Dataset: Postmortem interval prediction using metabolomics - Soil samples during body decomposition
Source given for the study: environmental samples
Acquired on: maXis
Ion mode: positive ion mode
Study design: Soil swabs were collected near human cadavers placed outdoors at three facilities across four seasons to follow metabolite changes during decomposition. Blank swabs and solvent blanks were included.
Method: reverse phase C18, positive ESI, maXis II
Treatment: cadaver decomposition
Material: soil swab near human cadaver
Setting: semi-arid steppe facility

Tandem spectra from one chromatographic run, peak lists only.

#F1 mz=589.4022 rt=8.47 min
|Peak m/z|height|
|---|---|
|127.0668|168|
|133.0537|170|
|158.0749|194|
|186.1072|157|
|213.1413|248|
|298.2513|168|
|323.2657|175|
|333.1151|173|
|333.1547|245|
|586.4225|240|
|586.4609|196|
|587.3824|328|
|587.4215|186|
|589.4064|999|

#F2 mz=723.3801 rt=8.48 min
|Peak m/z|height|
|---|---|
|261.2174|77|
|267.1994|89|
|283.1615|72|
|299.1625|74|
|337.0928|90|
|407.2315|80|
|555.2058|106|
|594.2449|74|
|611.2604|147|
|667.3461|160|
|668.3109|86|
|721.3674|79|
|721.4671|128|
|723.3893|999|

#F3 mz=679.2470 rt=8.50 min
|Peak m/z|height|
|---|---|
|117.0964|48|
|163.1125|46|
|233.1693|50|
|336.9580|44|
|337.1072|457|
|337.6849|50|
|338.1056|68|
|351.2188|43|
|363.1705|37|
|365.1357|999|
|366.1379|241|
|367.1122|57|
|411.3808|47|
|677.4583|159|

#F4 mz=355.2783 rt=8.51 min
|Peak m/z|height|
|---|---|
|99.1209|76|
|165.0532|52|
|193.1941|72|
|209.2015|93|
|224.2544|67|
|230.8513|60|
|243.1308|71|
|250.1553|79|
|310.1934|159|
|337.2136|47|
|353.2034|53|
|353.2807|128|
|353.3065|110|
|355.2830|999|

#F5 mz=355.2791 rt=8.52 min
|Peak m/z|height|
|---|---|
|203.1476|100|
|239.1706|88|
|270.2369|129|
|297.2529|55|
|336.3674|112|
|355.2753|999|

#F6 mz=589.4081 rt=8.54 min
|Peak m/z|height|
|---|---|
|171.1160|58|
|183.1012|70|
|210.1407|67|
|225.1614|65|
|233.2218|56|
|241.2029|67|
|261.2222|63|
|277.2150|55|
|333.1799|64|
|336.2133|70|
|387.2802|91|
|411.3576|107|
|587.4219|98|
|589.4122|999|

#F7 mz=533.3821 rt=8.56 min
|Peak m/z|height|
|---|---|
|122.0938|40|
|151.1013|43|
|179.1160|67|
|219.0969|46|
|233.1690|36|
|252.1300|40|
|275.1226|57|
|277.2240|36|
|279.1983|37|
|496.4117|49|
|498.2895|37|
|531.3660|117|
|531.4052|77|
|533.3785|999|

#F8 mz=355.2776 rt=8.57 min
|Peak m/z|height|
|---|---|
|93.0678|101|
|101.0739|137|
|111.1137|151|
|269.2651|128|
|353.2019|57|
|355.2813|999|

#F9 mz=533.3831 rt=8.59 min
|Peak m/z|height|
|---|---|
|157.1211|172|
|199.1201|122|
|237.1265|117|
|275.1260|300|
|277.1841|91|
|278.1858|91|
|333.3044|91|
|356.2846|110|
|357.1271|105|
|363.1937|126|
|377.3293|112|
|474.2973|110|
|531.3821|911|
|533.3904|999|

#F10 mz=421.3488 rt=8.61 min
|Peak m/z|height|
|---|---|
|97.0965|131|
|115.0717|141|
|162.9076|156|
|162.9728|245|
|179.1459|161|
|180.9878|171|
|217.1654|216|
|217.1969|188|
|311.1299|134|
|349.1844|223|
|368.1978|171|
|375.3708|159|
|404.3277|151|
|421.3526|999|

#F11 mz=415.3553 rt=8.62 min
|Peak m/z|height|
|---|---|
|95.0781|114|
|123.1083|111|
|175.1093|151|
|231.1868|105|
|249.1747|111|
|256.1772|118|
|271.2055|147|
|395.3722|116|
|396.3314|109|
|396.3720|181|
|413.2442|125|
|413.2677|151|
|413.3619|492|
|415.3564|999|

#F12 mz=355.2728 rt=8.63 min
|Peak m/z|height|
|---|---|
|97.1027|973|
|101.0560|639|
|121.0946|999|
|123.1066|347|
|139.1398|760|
|212.9965|666|
|228.7641|293|
|271.1684|466|
|289.2806|426|
|296.3311|706|
|314.3000|200|
|353.2976|493|

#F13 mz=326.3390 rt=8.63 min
|Peak m/z|height|
|---|---|
|169.1597|81|
|195.1453|94|
|308.2124|78|
|326.3368|999|

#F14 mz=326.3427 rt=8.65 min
|Peak m/z|height|
|---|---|
|185.1595|195|
|247.1593|88|
|281.3009|125|
|307.2501|204|
|323.2600|97|
|326.3408|999|

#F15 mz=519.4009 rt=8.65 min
|Peak m/z|height|
|---|---|
|170.1088|54|
|235.1835|53|
|261.1441|90|
|263.1612|102|
|291.2634|70|
|319.2219|121|
|321.2274|53|
|355.2434|57|
|437.3581|66|
|463.4162|59|
|501.3666|72|
|517.3461|98|
|517.4056|56|
|519.3959|999|

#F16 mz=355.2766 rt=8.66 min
|Peak m/z|height|
|---|---|
|95.0788|771|
|125.0962|714|
|157.0735|899|
|159.1105|699|
|215.1776|800|
|219.7909|257|
|295.3095|571|
|313.2920|442|
|353.2229|999|

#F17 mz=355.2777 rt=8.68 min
|Peak m/z|height|
|---|---|
|185.1343|113|
|199.1057|132|
|209.1678|148|
|222.0546|165|
|227.2334|141|
|279.1743|127|
|284.2990|388|
|285.2148|120|
|285.2876|201|
|313.3145|108|
|322.3207|117|
|337.0993|110|
|353.3242|220|
|355.2745|999|

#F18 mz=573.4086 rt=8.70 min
|Peak m/z|height|
|---|---|
|134.1070|96|
|142.1038|93|
|189.1502|88|
|269.1398|144|
|295.2186|130|
|317.1083|120|
|317.1713|999|
|318.1836|208|
|337.0604|91|
|365.1270|153|
|559.4019|109|
|570.4302|100|
|571.3738|135|
|573.4090|878|

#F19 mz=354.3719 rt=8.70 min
|Peak m/z|height|
|---|---|
|109.1041|66|
|133.1026|149|
|153.1596|115|
|167.1818|120|
|172.1649|147|
|191.1504|79|
|259.1154|91|
|269.2212|73|
|295.2303|79|
|299.1775|93|
|304.2985|115|
|313.2423|50|
|321.3193|59|
|354.3703|999|

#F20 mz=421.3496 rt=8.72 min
|Peak m/z|height|
|---|---|
|113.1405|252|
|123.0877|273|
|139.0421|252|
|159.1191|316|
|161.1363|282|
|180.9854|273|
|217.1570|999|
|218.1118|243|
|231.1568|239|
|263.1658|273|
|311.2627|243|
|325.2540|414|
|419.3322|965|
|419.4168|269|

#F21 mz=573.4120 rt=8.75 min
|Peak m/z|height|
|---|---|
|173.1151|60|
|173.1327|59|
|217.0740|47|
|239.1759|53|
|279.2376|94|
|317.1674|645|
|318.1742|286|
|319.1786|219|
|320.2141|48|
|365.1393|74|
|570.4462|85|
|570.4827|77|
|571.4338|60|
|573.4097|999|

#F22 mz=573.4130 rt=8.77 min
|Peak m/z|height|
|---|---|
|111.0966|153|
|261.1084|153|
|316.2309|131|
|317.1675|999|
|318.1714|225|
|319.1879|537|
|337.1127|318|
|365.1368|255|
|383.3236|404|
|384.3338|174|
|397.2919|128|
|397.3240|295|
|571.3946|174|
|571.4336|162|

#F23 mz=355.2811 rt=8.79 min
|Peak m/z|height|
|---|---|
|201.1612|128|
|277.2130|74|
|335.2161|91|
|338.1891|168|
|339.2275|157|
|353.3055|223|
|353.3564|83|
|355.2792|999|

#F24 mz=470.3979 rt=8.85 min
|Peak m/z|height|
|---|---|
|95.0847|111|
|107.0839|95|
|173.1153|124|
|185.1316|88|
|189.1238|115|
|229.1517|86|
|411.3609|317|
|412.3693|133|
|427.3676|98|
|429.3131|362|
|429.3696|999|
|430.3737|575|
|447.3607|93|
|448.3867|106|

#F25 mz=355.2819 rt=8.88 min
|Peak m/z|height|
|---|---|
|124.0767|109|
|124.9468|62|
|125.0956|120|
|161.1364|52|
|321.3047|60|
|352.6592|29|
|353.2052|63|
|353.2687|78|
|355.2867|999|

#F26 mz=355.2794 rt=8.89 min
|Peak m/z|height|
|---|---|
|206.9855|56|
|281.1663|215|
|332.2945|145|
|336.0992|95|
|353.1729|90|
|355.2768|999|

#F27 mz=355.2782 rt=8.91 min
|Peak m/z|height|
|---|---|
|121.0591|40|
|145.0990|181|
|161.0853|175|
|215.1823|136|
|265.0936|48|
|311.0815|108|
|355.2780|999|

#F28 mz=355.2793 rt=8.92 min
|Peak m/z|height|
|---|---|
|188.1591|75|
|190.0746|88|
|231.0325|86|
|353.3242|101|
|355.2767|999|

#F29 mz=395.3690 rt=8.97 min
|Peak m/z|height|
|---|---|
|83.0880|88|
|99.0442|88|
|123.1136|93|
|131.0835|91|
|145.1035|244|
|147.1240|108|
|161.1350|141|
|175.1497|105|
|177.1665|124|
|183.1273|97|
|200.1503|97|
|213.1618|125|
|251.1891|113|
|395.3649|999|

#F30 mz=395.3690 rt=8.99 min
|Peak m/z|height|
|---|---|
|112.0766|504|
|133.0999|601|
|147.1231|761|
|157.1016|884|
|159.0999|645|
|161.1248|522|
|199.1535|522|
|237.0974|469|
|255.2000|999|
|279.1710|495|
|310.2036|522|
|377.3305|486|
|393.3309|601|
|393.3720|831|

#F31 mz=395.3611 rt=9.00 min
|Peak m/z|height|
|---|---|
|85.1010|84|
|95.0871|79|
|111.1214|107|
|145.0948|130|
|147.1119|110|
|161.1027|80|
|173.1274|115|
|297.2630|107|
|375.3827|99|
|377.3179|116|
|393.2160|143|
|393.3108|130|
|393.3469|150|
|395.3643|999|

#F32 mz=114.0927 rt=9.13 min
|Peak m/z|height|
|---|---|
|114.0887|999|
|114.2378|70|
|114.3111|53|
|114.4560|49|

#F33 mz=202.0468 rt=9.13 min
|Peak m/z|height|
|---|---|
|87.0356|886|
|185.1290|999|

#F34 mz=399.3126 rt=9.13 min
|Peak m/z|height|
|---|---|
|95.0537|124|
|139.1549|172|
|175.1471|172|
|199.0759|154|
|217.1935|145|
|221.2242|124|
|249.2763|94|
|269.2330|94|
|339.2524|118|
|343.3457|97|
|366.2980|100|
|383.3549|215|
|397.3453|245|
|399.3069|999|

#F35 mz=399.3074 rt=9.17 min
|Peak m/z|height|
|---|---|
|107.0827|278|
|119.0810|522|
|158.1041|522|
|166.1658|644|
|175.1111|488|
|201.1683|400|
|231.2107|622|
|235.2333|577|
|275.2591|533|
|310.1225|333|
|337.0889|377|
|381.3510|799|
|383.1864|466|
|397.3438|999|

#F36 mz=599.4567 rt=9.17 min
|Peak m/z|height|
|---|---|
|97.0997|55|
|106.0781|79|
|183.1001|102|
|243.0715|53|
|317.1276|55|
|317.1700|165|
|318.1758|114|
|411.2115|75|
|411.3564|999|
|412.3638|338|
|412.4594|58|
|413.3789|101|
|597.4695|220|
|597.5164|54|

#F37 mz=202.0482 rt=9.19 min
|Peak m/z|height|
|---|---|
|132.1103|999|
|184.1394|451|

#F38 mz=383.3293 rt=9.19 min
|Peak m/z|height|
|---|---|
|91.0524|284|
|97.0679|369|
|111.0803|585|
|155.0839|358|
|159.1204|403|
|161.0919|375|
|172.1155|312|
|213.1422|290|
|247.2444|596|
|248.2511|352|
|340.3496|295|
|363.3639|301|
|381.1226|999|
|381.3461|398|

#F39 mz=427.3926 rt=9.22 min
|Peak m/z|height|
|---|---|
|121.1045|488|
|187.1444|469|
|189.1615|346|
|193.1586|354|
|201.1637|404|
|205.1584|346|
|219.1708|472|
|219.2108|703|
|269.1878|323|
|407.3699|354|
|409.3916|484|
|425.2972|307|
|425.3464|357|
|425.3812|999|

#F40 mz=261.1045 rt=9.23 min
|Peak m/z|height|
|---|---|
|147.1075|59|
|190.0555|52|
|261.1078|999|

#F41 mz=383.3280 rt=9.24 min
|Peak m/z|height|
|---|---|
|95.0848|91|
|97.0981|66|
|117.8936|61|
|119.0947|93|
|123.1121|88|
|124.1165|75|
|145.1053|89|
|191.1530|78|
|271.2028|108|
|281.2007|71|
|341.2829|66|
|381.1945|74|
|381.3422|84|
|383.3268|999|

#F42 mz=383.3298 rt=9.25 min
|Peak m/z|height|
|---|---|
|153.1643|101|
|167.0739|107|
|177.1589|96|
|187.1486|107|
|209.1276|120|
|217.1986|120|
|239.1312|90|
|243.1890|110|
|248.2483|162|
|250.1363|107|
|259.2456|158|
|285.2569|99|
|299.2616|131|
|383.3304|999|

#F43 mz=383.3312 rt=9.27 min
|Peak m/z|height|
|---|---|
|95.0865|512|
|143.0695|702|
|162.9474|262|
|171.0972|618|
|173.1341|999|
|254.1914|749|
|269.2285|404|
|276.2025|309|
|283.0325|178|
|381.0602|487|
|381.1448|714|
|381.2897|357|
|381.3360|785|
|381.3946|452|

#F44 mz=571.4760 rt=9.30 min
|Peak m/z|height|
|---|---|
|151.0636|38|
|161.1100|38|
|177.1651|47|
|229.1717|37|
|261.1403|79|
|286.9926|37|
|411.2973|103|
|411.3600|999|
|412.2793|41|
|412.3080|92|
|412.3440|145|
|412.3737|197|
|413.3796|36|
|414.3695|39|

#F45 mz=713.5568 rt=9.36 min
|Peak m/z|height|
|---|---|
|99.0832|55|
|115.0717|107|
|117.0893|91|
|157.1255|67|
|175.1301|123|
|233.1746|107|
|389.2462|55|
|447.2918|136|
|505.3387|74|
|621.4307|66|
|679.4501|88|
|710.5752|50|
|711.5427|62|
|713.5512|999|

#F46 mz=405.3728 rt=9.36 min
|Peak m/z|height|
|---|---|
|91.0543|116|
|113.0854|143|
|153.0883|172|
|163.0700|223|
|164.0722|110|
|167.1131|187|
|195.1308|128|
|247.2151|193|
|269.2204|125|
|293.2371|119|
|335.3063|146|
|338.1268|128|
|403.2572|128|
|405.3694|999|

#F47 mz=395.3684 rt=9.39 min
|Peak m/z|height|
|---|---|
|133.1032|999|
|145.0955|840|
|157.1022|603|
|163.0957|652|
|173.1366|682|
|255.2125|831|
|287.2109|781|
|321.2539|663|
|337.0325|623|
|337.1108|999|
|338.1098|742|
|377.3175|732|
|378.3422|821|
|393.3668|663|

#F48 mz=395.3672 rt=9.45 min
|Peak m/z|height|
|---|---|
|81.0695|111|
|97.0999|98|
|145.0774|121|
|145.0997|98|
|159.1196|147|
|173.1301|107|
|199.1368|97|
|219.2095|120|
|255.2176|142|
|285.2515|109|
|339.2391|101|
|377.2969|151|
|393.2513|97|
|395.3664|999|

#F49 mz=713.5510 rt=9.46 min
|Peak m/z|height|
|---|---|
|175.1341|70|
|205.1202|44|
|228.2031|50|
|244.1520|51|
|323.2484|47|
|371.2358|39|
|429.2862|48|
|473.8276|41|
|505.3404|41|
|543.3243|40|
|710.5635|46|
|711.5002|41|
|711.5691|84|
|713.5529|999|

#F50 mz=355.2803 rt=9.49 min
|Peak m/z|height|
|---|---|
|215.1449|102|
|217.1599|98|
|320.2186|106|
|353.2804|83|
|355.2798|999|

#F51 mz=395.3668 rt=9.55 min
|Peak m/z|height|
|---|---|
|81.0569|112|
|97.1062|250|
|109.0667|119|
|133.0889|128|
|145.0969|180|
|147.0793|100|
|147.1185|156|
|173.1328|135|
|175.1529|128|
|207.2164|149|
|245.2233|107|
|257.2223|163|
|311.2771|114|
|395.3646|999|

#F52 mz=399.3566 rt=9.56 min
|Peak m/z|height|
|---|---|
|93.0654|51|
|97.0645|101|
|105.0624|47|
|119.0819|56|
|124.0847|67|
|159.1082|53|
|175.1408|54|
|203.1832|50|
|302.2816|48|
|337.1004|74|
|338.3382|60|
|381.3506|81|
|397.3709|70|
|399.3570|999|

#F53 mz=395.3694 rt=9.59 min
|Peak m/z|height|
|---|---|
|95.0849|773|
|111.1218|880|
|112.0908|999|
|134.1122|785|
|145.0887|856|
|155.0670|678|
|155.1134|773|
|159.1141|737|
|175.1380|821|
|201.1712|761|
|215.1777|809|
|287.2729|702|
|334.2846|737|
|377.3101|737|

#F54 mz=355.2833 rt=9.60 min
|Peak m/z|height|
|---|---|
|225.1684|666|
|295.1334|999|
|311.1396|555|
|311.1800|587|
|353.1394|349|

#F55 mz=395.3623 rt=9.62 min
|Peak m/z|height|
|---|---|
|93.0697|604|
|121.0975|790|
|123.1120|999|
|135.1102|720|
|157.1062|604|
|167.1528|778|
|174.1224|535|
|248.2403|662|
|249.0671|500|
|268.2024|627|
|301.2824|686|
|367.1979|535|
|378.2655|569|
|393.2195|477|

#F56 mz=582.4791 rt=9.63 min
|Peak m/z|height|
|---|---|
|181.1619|55|
|234.2190|64|
|250.2613|49|
|262.2444|97|
|280.2643|104|
|281.2520|49|
|408.7169|50|
|411.3679|93|
|544.4737|66|
|562.3595|57|
|562.5342|96|
|564.4984|65|
|566.3412|57|
|582.4758|999|

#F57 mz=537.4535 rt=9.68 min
|Peak m/z|height|
|---|---|
|125.0710|88|
|137.1014|72|
|171.1218|102|
|263.2288|66|
|270.1996|59|
|281.2874|85|
|282.2593|81|
|287.8011|97|
|319.7633|85|
|320.8203|81|
|365.3150|63|
|423.2761|80|
|517.3647|74|
|537.4459|999|

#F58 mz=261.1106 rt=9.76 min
|Peak m/z|height|
|---|---|
|115.9692|86|
|261.1120|999|

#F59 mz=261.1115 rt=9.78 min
|Peak m/z|height|
|---|---|
|198.7807|32|
|244.1652|23|
|259.1402|64|
|261.1086|999|

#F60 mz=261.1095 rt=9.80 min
|Peak m/z|height|
|---|---|
|101.0735|267|
|261.1105|999|

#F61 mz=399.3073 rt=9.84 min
|Peak m/z|height|
|---|---|
|175.9937|27|
|211.1178|136|
|217.1883|102|
|337.0789|190|
|395.8727|36|
|397.2937|185|
|397.3983|73|
|399.3026|999|

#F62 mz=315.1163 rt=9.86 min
|Peak m/z|height|
|---|---|
|149.0564|999|
|149.9590|46|
|298.2794|136|
|313.1133|95|

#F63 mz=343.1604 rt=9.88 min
|Peak m/z|height|
|---|---|
|105.0365|191|
|106.0312|118|
|107.9677|197|
|163.0410|323|
|163.0734|999|
|164.0779|118|
|218.1151|50|
|282.1995|170|
|327.1790|97|
|341.1738|303|
|341.2154|82|
|341.2716|206|

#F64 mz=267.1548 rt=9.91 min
|Peak m/z|height|
|---|---|
|231.0599|99|
|232.9770|80|
|234.1155|171|
|249.1450|221|
|250.1469|138|
|265.1320|88|
|267.1513|999|

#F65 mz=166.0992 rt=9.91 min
|Peak m/z|height|
|---|---|
|83.0631|999|
|124.0820|749|
|124.0949|799|
|125.0891|766|

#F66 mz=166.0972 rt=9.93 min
|Peak m/z|height|
|---|---|
|121.0770|111|
|124.0824|232|
|125.0741|45|
|148.0907|253|
|166.0941|999|

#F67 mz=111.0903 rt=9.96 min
|Peak m/z|height|
|---|---|
|86.9414|177|
|87.0059|607|
|88.0009|380|
|91.9442|153|
|98.0074|272|
|98.9583|145|
|99.0057|380|
|100.0116|999|
|104.9471|264|
|108.9540|116|
|109.0259|533|

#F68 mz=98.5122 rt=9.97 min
|Peak m/z|height|
|---|---|
|74.9372|412|
|87.0062|999|
|90.9226|135|

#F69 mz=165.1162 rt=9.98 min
|Peak m/z|height|
|---|---|
|84.9597|170|
|90.9449|253|
|105.0228|195|
|105.0393|195|
|106.0263|163|
|107.0559|166|
|113.9617|217|
|120.8463|253|
|125.0832|239|
|132.9662|185|
|143.9601|387|
|143.9943|438|
|162.0042|999|
|165.1181|539|
